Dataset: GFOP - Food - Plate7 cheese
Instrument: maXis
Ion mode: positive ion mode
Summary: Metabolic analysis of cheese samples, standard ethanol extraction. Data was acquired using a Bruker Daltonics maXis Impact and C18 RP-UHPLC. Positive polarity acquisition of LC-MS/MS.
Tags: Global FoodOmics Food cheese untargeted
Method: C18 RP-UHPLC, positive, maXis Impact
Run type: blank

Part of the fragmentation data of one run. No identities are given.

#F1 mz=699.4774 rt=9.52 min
intense (>50%):
699.4776
faint (<15%):
698.4263

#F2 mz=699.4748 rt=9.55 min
intense (>50%):
699.4776
faint (<15%):
563.3735; 603.5380

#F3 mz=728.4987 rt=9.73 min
intense (>50%):
728.4959; 728.9969
faint (<15%):
727.4951; 727.9951

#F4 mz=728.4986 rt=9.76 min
intense (>50%):
728.4970
faint (<15%):
184.0740

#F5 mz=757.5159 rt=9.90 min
intense (>50%):
757.5176
moderate (15-50%):
184.0725
faint (<15%):
505.3470; 755.4506

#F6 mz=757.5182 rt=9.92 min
intense (>50%):
757.5178
faint (<15%):
184.0732; 505.3338; 621.4303; 661.6008; 755.4539

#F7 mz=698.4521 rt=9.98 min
intense (>50%):
698.4498
faint (<15%):
603.5343; 675.4471; 675.9485

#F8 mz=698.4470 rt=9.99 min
intense (>50%):
698.4507
faint (<15%):
599.5027; 603.5346; 675.4374; 675.9542

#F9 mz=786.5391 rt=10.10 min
intense (>50%):
786.5363
moderate (15-50%):
184.0716
faint (<15%):
186.1205; 389.2575; 505.3414

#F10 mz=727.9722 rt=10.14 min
intense (>50%):
727.9726
faint (<15%):
704.4711

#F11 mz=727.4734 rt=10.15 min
intense (>50%):
727.4706
faint (<15%):
475.2804; 704.4666; 705.4738

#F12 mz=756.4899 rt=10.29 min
intense (>50%):
756.4957
faint (<15%):
87.0455; 184.0766; 533.3278; 591.3649; 733.5012; 733.9946
